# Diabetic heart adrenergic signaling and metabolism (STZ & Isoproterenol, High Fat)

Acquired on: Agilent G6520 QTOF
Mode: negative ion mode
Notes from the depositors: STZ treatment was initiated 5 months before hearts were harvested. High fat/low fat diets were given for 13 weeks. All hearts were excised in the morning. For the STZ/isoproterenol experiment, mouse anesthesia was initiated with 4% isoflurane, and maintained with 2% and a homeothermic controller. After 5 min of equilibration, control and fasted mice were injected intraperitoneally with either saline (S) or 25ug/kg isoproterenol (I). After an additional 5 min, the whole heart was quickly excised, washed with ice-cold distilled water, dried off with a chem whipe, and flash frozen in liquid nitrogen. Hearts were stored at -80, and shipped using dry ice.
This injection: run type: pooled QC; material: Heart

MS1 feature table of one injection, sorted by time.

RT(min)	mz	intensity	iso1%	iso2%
15.53	937.973	1.8e3	-	-
15.53	132.929	1.1e3	-	-
15.55	461.257	1.4e3	-	-
15.56	146.032	8.5e2	-	-
15.58	401.973	9.5e2	-	-
15.61	470.237	1.5e3	42	-
15.61	346.016	1.2e3	-	-
15.63	487.263	2.7e3	-	-
15.63	345.067	1.6e3	-	-
15.64	283.249	1.2e3	-	-
15.64	146.035	1.0e3	-	-
15.64	381.972	9.5e2	-	-
15.66	182.048	3.6e3	-	-
15.66	329.053	1.1e3	-	-
15.66	513.276	1.1e3	-	-
15.66	228.087	8.8e2	-	-
15.66	529.267	8.6e2	-	-
15.68	95.955	1.2e3	-	-
15.68	488.260	1.1e3	-	-
15.68	463.246	9.4e2	-	-
15.69	96.963	2.5e3	-	-
15.69	365.999	1.4e3	-	-
15.69	145.052	1.0e3	-	-
15.69	288.053	8.7e2	-	-
15.71	242.067	2.2e3	-	-
15.71	78.954	1.7e3	-	-
15.71	143.038	1.3e3	-	-
15.71	959.942	1.1e3	-	-
15.71	472.233	9.4e2	-	-
15.73	272.075	4.1e3	17	-
15.73	489.258	1.8e3	-	-
15.73	515.267	1.1e3	-	-
15.73	249.023	9.4e2	-	-
15.74	345.071	1.6e3	-	-
15.74	381.970	8.7e2	-	-
15.76	472.226	8.8e2	-	-
15.81	236.849	1.2e3	-	-
15.81	828.961	1.2e3	-	-
15.81	501.245	1.1e3	-	-
15.81	346.021	9.6e2	-	-
15.83	128.027	1.8e3	-	-
15.83	255.062	1.2e3	-	-
15.84	116.955	9.4e2	-	-
15.89	434.277	9.1e2	-	-
15.91	449.273	1.0e3	-	-
15.91	444.222	9.3e2	-	-
15.94	325.011	1.6e3	-	-
15.94	145.052	9.6e2	-	-
15.94	515.261	9.4e2	-	-
15.96	122.960	1.8e3	-	-
15.99	463.247	9.4e2	-	-
16.01	345.069	1.4e3	-	-
16.01	249.023	1.0e3	-	-
16.04	116.958	8.9e2	-	-
16.13	283.248	9.4e2	-	-
16.14	308.065	1.5e3	-	-
16.16	714.143	1.7e3	29	-
16.16	194.898	1.0e3	-	-
16.16	517.255	9.2e2	-	-
16.18	515.265	1.0e3	-	-
16.23	308.061	1.7e3	-	-
16.24	197.957	1.1e3	-	-
16.24	177.958	8.7e2	-	-
16.26	78.954	2.5e3	-	-
16.27	161.985	1.2e3	-	-
16.29	283.250	1.2e3	-	-
16.32	345.074	1.6e3	-	-
16.36	461.252	1.4e3	-	-
16.36	145.051	8.6e2	-	-
16.37	274.040	1.2e3	-	-
16.37	463.255	1.0e3	-	-
16.39	247.029	1.9e3	-	-
16.41	116.955	1.0e3	-	-
16.42	194.899	1.5e3	-	-
16.47	447.253	1.1e3	-	-
16.47	116.958	1.1e3	-	-
16.47	501.246	9.0e2	-	-
16.52	408.263	9.8e2	-	-
16.54	308.062	1.1e3	-	-
16.56	581.345	1.0e3	-	-
16.59	248.960	1.0e3	-	-
16.59	292.877	9.5e2	-	-
16.61	210.918	1.3e3	-	-
16.64	325.009	1.7e3	-	-
16.64	194.896	1.3e3	-	-
16.66	249.025	8.8e2	-	-
16.67	327.009	1.0e3	-	-
16.69	198.944	1.4e3	-	-
16.72	714.140	2.5e3	-	-
16.76	488.264	1.0e3	-	-
16.79	828.962	1.1e3	-	-
16.81	447.252	8.6e2	-	-
16.84	116.955	9.6e2	-	-
16.86	247.030	1.9e3	-	-
16.86	292.876	1.2e3	-	-
16.86	434.278	1.1e3	-	-
16.99	194.900	1.6e3	-	-
16.99	134.886	1.4e3	-	-
16.99	327.007	9.6e2	-	-
17.02	447.256	1.2e3	-	-
